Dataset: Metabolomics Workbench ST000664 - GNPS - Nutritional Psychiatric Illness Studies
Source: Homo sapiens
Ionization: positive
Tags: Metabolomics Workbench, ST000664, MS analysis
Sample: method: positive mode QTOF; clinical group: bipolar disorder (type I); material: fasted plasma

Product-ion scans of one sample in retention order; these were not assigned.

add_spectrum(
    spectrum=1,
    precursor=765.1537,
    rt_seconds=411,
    peakList=[(184.0739, 999), (185.0754, 456), (186.0781, 535), (187.0807, 180), (579.5431, 119), (580.5455, 191), (624.5193, 184), (706.5844, 113), (760.5908, 134), (761.5766, 182)]
)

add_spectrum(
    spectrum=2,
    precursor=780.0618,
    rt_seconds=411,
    peakList=[(184.0725, 344), (478.3273, 109), (504.3473, 123), (505.3488, 45), (577.5194, 34), (651.9380, 33), (739.4750, 34), (760.5847, 120), (761.5869, 53), (780.0590, 999)]
)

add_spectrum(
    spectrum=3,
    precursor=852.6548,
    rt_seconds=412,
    peakList=[(184.0731, 118), (794.6047, 999), (852.6580, 130)]
)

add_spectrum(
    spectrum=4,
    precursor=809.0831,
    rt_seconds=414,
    peakList=[(184.0732, 999), (185.0756, 30), (625.5119, 31), (626.5257, 29), (749.5084, 37), (760.5823, 131), (761.5849, 90), (782.5663, 115), (783.5676, 93), (809.0753, 53)]
)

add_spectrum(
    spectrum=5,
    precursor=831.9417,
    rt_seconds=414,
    peakList=[(184.0732, 446), (185.0767, 34), (649.5143, 82), (772.5654, 21), (773.5039, 73), (773.5901, 37), (810.5967, 936), (810.9583, 11), (811.6002, 999), (812.6001, 129)]
)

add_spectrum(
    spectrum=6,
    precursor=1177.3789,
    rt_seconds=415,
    peakList=[(760.5810, 999), (761.5851, 353), (782.5679, 341), (783.5657, 353), (784.5725, 230), (786.6003, 226), (810.6000, 395), (811.6047, 200), (834.5943, 309), (1177.3733, 500)]
)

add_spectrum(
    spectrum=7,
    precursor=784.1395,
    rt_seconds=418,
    peakList=[(124.9992, 24), (184.0732, 999), (185.0773, 44), (760.5751, 35), (761.5861, 34), (762.5892, 44), (763.5882, 30), (764.5839, 18), (782.5615, 32)]
)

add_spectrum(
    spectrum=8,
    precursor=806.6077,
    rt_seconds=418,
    peakList=[(184.0733, 398), (502.3284, 12), (506.3568, 14), (748.5862, 27), (760.5820, 22), (761.5872, 16), (784.5772, 22), (785.5806, 15), (786.5978, 999), (787.5985, 12)]
)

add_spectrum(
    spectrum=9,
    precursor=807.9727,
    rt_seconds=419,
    peakList=[(184.0733, 446), (185.0764, 48), (603.5314, 11), (625.5137, 41), (749.5072, 50), (760.5864, 13), (786.5975, 851), (787.5998, 999), (788.6018, 231)]
)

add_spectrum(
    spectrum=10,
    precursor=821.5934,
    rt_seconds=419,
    peakList=[(184.0728, 999), (185.0766, 107), (649.5178, 75), (763.6013, 48), (773.5070, 83), (786.5975, 146), (787.6053, 115), (788.5999, 141), (789.6027, 50), (810.5945, 585)]
)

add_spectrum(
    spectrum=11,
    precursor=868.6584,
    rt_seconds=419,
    peakList=[(184.0734, 110), (810.5974, 999), (868.6499, 144)]
)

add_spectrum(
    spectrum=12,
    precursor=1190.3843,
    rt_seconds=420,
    peakList=[(184.0730, 83), (749.5114, 74), (760.5814, 85), (786.5964, 836), (787.5984, 141), (808.5783, 999), (809.5838, 91), (810.6010, 159), (834.5961, 39), (1190.3831, 271)]
)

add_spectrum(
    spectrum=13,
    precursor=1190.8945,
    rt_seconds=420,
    peakList=[(184.0721, 84), (749.5032, 39), (760.5808, 46), (786.5937, 999), (787.6001, 260), (808.5770, 561), (809.5826, 305), (810.5957, 281), (811.5966, 53), (1190.8822, 229)]
)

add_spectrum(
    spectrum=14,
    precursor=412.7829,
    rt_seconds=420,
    peakList=[(86.0988, 36), (124.9970, 43), (163.0135, 23), (163.0224, 37), (319.1939, 999), (320.1992, 68), (321.2056, 25), (323.2267, 91), (337.2050, 87), (412.7788, 353)]
)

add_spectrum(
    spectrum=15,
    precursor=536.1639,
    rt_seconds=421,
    peakList=[(147.0666, 97), (221.0845, 54), (281.0506, 787), (299.0606, 89), (326.9643, 161), (341.0231, 70), (415.0397, 270), (503.1065, 366), (519.1382, 277), (536.1655, 999)]
)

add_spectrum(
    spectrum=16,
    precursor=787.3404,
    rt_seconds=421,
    peakList=[(86.0983, 37), (125.0004, 86), (166.0630, 14), (184.0736, 999), (184.9627, 24), (185.0763, 336), (524.3685, 28), (525.3737, 32), (604.5356, 18), (785.0734, 149)]
)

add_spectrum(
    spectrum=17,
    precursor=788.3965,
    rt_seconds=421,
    peakList=[(86.0980, 24), (125.0004, 49), (184.0736, 999), (185.0765, 462), (186.0781, 188), (525.3746, 17), (786.0677, 99)]
)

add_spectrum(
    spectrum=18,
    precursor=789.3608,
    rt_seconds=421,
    peakList=[(125.0002, 31), (184.0739, 999), (185.0770, 367), (186.0783, 247), (187.0805, 30), (774.5963, 39), (786.5983, 53), (787.0623, 39)]
)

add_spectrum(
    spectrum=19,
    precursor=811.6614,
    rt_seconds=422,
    peakList=[(86.0978, 27), (125.0001, 66), (184.0733, 999), (185.0761, 401), (524.3664, 23), (525.3704, 26), (808.9921, 144)]
)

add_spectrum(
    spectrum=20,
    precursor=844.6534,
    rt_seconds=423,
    peakList=[(184.0738, 121), (786.5954, 999), (844.6479, 135)]
)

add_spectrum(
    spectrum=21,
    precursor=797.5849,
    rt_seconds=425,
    peakList=[(184.0742, 999), (185.0767, 51), (625.5137, 76), (656.5594, 58), (749.5060, 97), (779.6351, 24), (786.5989, 666), (787.6008, 57), (788.6032, 25), (795.0751, 25)]
)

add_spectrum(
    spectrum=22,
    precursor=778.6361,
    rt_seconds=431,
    peakList=[(184.0725, 178), (385.2743, 51), (386.2780, 103), (387.2812, 61), (392.2928, 35), (393.2969, 58), (394.2987, 37), (637.5492, 116), (720.5883, 999), (778.6368, 143)]
)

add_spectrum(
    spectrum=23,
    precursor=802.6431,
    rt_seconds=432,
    peakList=[(124.9988, 10), (184.0728, 263), (185.0771, 31), (742.5768, 12), (744.5845, 999), (774.5991, 120), (775.5973, 106), (786.5885, 15), (792.6169, 14)]
)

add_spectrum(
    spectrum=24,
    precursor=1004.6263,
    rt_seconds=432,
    peakList=[(184.0734, 90), (810.5978, 999), (812.6141, 107), (836.5992, 15), (1004.6304, 292)]
)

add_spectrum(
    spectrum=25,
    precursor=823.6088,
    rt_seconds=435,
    peakList=[(184.0735, 956), (185.0766, 113), (186.0789, 36), (651.5287, 112), (765.6078, 153), (775.5271, 149), (812.6119, 999), (813.6157, 82), (820.9749, 28)]
)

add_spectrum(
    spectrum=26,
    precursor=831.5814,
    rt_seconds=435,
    peakList=[(184.0744, 97), (506.3606, 65), (528.3433, 86), (629.5532, 38), (689.4556, 48), (772.5594, 44), (772.6243, 30), (773.6185, 396), (812.6013, 28), (831.5910, 999)]
)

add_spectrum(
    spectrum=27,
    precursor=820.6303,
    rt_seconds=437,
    peakList=[(184.0737, 180), (762.5970, 999), (820.6248, 525)]
)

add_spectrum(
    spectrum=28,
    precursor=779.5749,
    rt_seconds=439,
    peakList=[(184.0739, 30), (389.3082, 52), (390.2751, 21), (390.3053, 65), (391.2792, 22), (580.5365, 31), (637.5514, 30), (638.5572, 511), (721.5914, 184), (779.5766, 999)]
)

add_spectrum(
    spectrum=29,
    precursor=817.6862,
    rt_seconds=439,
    peakList=[(184.0734, 257), (741.6200, 10), (758.5331, 32), (759.5585, 79), (759.6332, 999), (817.6768, 446)]
)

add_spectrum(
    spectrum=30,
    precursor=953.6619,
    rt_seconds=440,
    peakList=[(184.0729, 138), (758.5690, 14), (759.6331, 999), (953.6656, 245)]
)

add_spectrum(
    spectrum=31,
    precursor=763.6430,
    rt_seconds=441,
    peakList=[(86.0978, 21), (125.0004, 50), (184.0735, 999), (185.0766, 357), (510.3548, 14), (511.3586, 21), (761.1490, 95)]
)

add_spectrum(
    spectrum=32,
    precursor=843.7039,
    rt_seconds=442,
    peakList=[(184.0733, 206), (767.6418, 12), (785.5770, 20), (785.6502, 999), (843.6967, 165)]
)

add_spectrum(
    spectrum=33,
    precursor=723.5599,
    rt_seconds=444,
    peakList=[(579.5281, 22), (580.5350, 221), (581.5395, 204), (582.5420, 999), (723.5609, 694)]
)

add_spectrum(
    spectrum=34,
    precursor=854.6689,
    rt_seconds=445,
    peakList=[(184.0732, 112), (796.6182, 999), (854.6689, 123)]
)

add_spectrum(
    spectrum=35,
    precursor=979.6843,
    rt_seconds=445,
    peakList=[(184.0731, 119), (785.6477, 999), (979.6709, 185)]
)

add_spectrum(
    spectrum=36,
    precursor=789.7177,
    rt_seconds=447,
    peakList=[(86.0990, 33), (125.0013, 73), (184.0743, 999), (185.0771, 429), (524.3701, 25), (525.3716, 38), (606.5522, 20), (787.0851, 165)]
)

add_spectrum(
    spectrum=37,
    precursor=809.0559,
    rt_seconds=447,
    peakList=[(184.0732, 999), (185.0780, 151), (624.5725, 105), (625.5709, 180), (749.5617, 352), (762.5981, 112), (788.6052, 552), (788.6325, 227), (789.6039, 249), (789.6293, 217)]
)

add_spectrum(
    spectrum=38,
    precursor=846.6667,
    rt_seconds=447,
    peakList=[(184.0743, 110), (786.0779, 12), (788.6129, 999), (846.6642, 140)]
)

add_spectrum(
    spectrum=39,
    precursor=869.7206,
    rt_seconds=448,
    peakList=[(184.0739, 176), (793.6539, 10), (810.6046, 13), (811.5771, 23), (811.6642, 999), (869.7148, 131)]
)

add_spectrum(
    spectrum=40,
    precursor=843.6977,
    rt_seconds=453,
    peakList=[(184.0734, 199), (784.5776, 14), (785.5792, 80), (785.6515, 999), (843.7002, 211)]
)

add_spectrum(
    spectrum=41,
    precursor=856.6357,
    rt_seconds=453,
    peakList=[(184.0743, 170), (796.6359, 36), (797.5073, 12), (797.6250, 34), (798.6315, 999), (856.6404, 908)]
)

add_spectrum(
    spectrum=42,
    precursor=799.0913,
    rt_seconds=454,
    peakList=[(124.9991, 19), (184.0733, 999), (185.0758, 14), (217.0180, 41), (411.0448, 68), (605.0706, 25), (781.6566, 37), (788.6133, 27), (789.6178, 14), (797.1044, 19)]
)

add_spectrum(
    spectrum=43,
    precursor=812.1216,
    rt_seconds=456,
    peakList=[(86.0977, 14), (124.9999, 26), (184.0735, 999), (185.0761, 37), (628.5324, 19), (752.5251, 26), (793.6584, 22), (794.6551, 12), (810.6008, 18), (812.1285, 74)]
)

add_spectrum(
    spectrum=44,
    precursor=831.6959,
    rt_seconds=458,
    peakList=[(184.0737, 354), (773.6489, 999), (831.6923, 921)]
)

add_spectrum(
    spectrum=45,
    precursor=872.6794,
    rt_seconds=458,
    peakList=[(184.0736, 104), (814.6301, 999), (872.6776, 243)]
)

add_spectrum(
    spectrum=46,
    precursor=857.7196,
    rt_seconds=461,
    peakList=[(184.0732, 194), (195.0360, 76), (781.6554, 11), (798.6311, 13), (799.6613, 999), (857.7111, 156)]
)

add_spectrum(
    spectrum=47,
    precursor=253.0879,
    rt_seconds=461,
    peakList=[(59.0634, 426), (88.9377, 27), (114.9530, 26), (116.9684, 679), (134.9784, 59), (152.9883, 24), (195.0373, 999), (253.0910, 101)]
)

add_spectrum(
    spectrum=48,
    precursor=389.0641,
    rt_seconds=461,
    peakList=[(116.9681, 277), (134.9779, 35), (152.9882, 13), (195.0359, 999), (329.0070, 14), (371.0538, 215), (389.0642, 65)]
)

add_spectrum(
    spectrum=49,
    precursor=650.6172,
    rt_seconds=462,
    peakList=[(59.0643, 119), (264.2678, 8), (574.5620, 37), (592.5433, 13), (592.5750, 8), (615.5930, 8), (632.6168, 229), (650.6143, 999)]
)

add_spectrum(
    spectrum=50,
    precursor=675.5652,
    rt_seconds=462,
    peakList=[(59.0625, 752), (184.0742, 999), (413.2686, 127), (429.3704, 173), (640.5615, 176), (640.6016, 158), (657.5576, 214), (675.5720, 668)]
)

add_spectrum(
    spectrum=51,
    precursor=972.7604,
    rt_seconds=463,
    peakList=[(264.2681, 141), (282.2760, 13), (600.6042, 26), (612.6057, 127), (614.6176, 17), (630.6146, 926), (648.6259, 149), (792.6711, 45), (810.6750, 12), (954.7184, 999)]
)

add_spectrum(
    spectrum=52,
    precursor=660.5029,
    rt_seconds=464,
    peakList=[(117.0370, 54), (285.1691, 55), (287.2362, 84), (339.2892, 715), (361.2756, 87), (483.3850, 999), (625.4709, 340), (625.5123, 300), (643.4796, 74), (643.5302, 296)]
)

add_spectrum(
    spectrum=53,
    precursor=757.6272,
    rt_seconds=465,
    peakList=[(184.0731, 723), (262.2463, 131), (363.2930, 103), (484.3759, 148), (598.5875, 445), (616.5680, 134), (616.5953, 999), (641.4997, 102), (722.5669, 109), (739.5962, 183)]
)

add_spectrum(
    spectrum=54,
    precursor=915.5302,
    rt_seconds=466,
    peakList=[(59.0631, 57), (195.0343, 125), (253.0883, 307), (638.5811, 19), (721.5056, 999), (762.5748, 36), (821.6481, 43), (857.4820, 91), (857.6433, 32), (915.5357, 84)]
)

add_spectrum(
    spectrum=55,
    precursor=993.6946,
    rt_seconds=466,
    peakList=[(184.0734, 107), (798.6291, 10), (799.6661, 999), (933.6356, 55), (993.6880, 244)]
)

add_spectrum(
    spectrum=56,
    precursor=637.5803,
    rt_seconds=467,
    peakList=[(263.2384, 16), (265.2522, 13), (337.2732, 208), (338.2769, 241), (339.2896, 243), (340.2927, 276), (528.4829, 13), (601.5179, 22), (602.5209, 999), (620.5291, 195)]
)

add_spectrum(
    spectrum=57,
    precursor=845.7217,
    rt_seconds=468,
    peakList=[(184.0736, 199), (769.6570, 13), (787.6651, 999), (845.7188, 122)]
)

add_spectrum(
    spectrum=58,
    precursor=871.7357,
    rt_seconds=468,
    peakList=[(184.0737, 179), (795.6719, 16), (813.6807, 999), (871.7349, 130)]
)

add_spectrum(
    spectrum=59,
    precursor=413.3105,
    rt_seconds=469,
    peakList=[(162.9442, 123), (222.0271, 39), (232.9816, 173), (250.9928, 39), (264.2720, 115), (293.0025, 161), (311.0200, 39), (353.0627, 49), (404.3095, 299), (413.3120, 999)]
)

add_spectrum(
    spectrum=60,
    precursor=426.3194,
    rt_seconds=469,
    peakList=[(118.9223, 16), (162.9454, 130), (180.9546, 15), (184.0717, 17), (222.0220, 36), (264.2675, 137), (396.7897, 17), (404.3119, 30), (417.3123, 164), (426.3199, 999)]
)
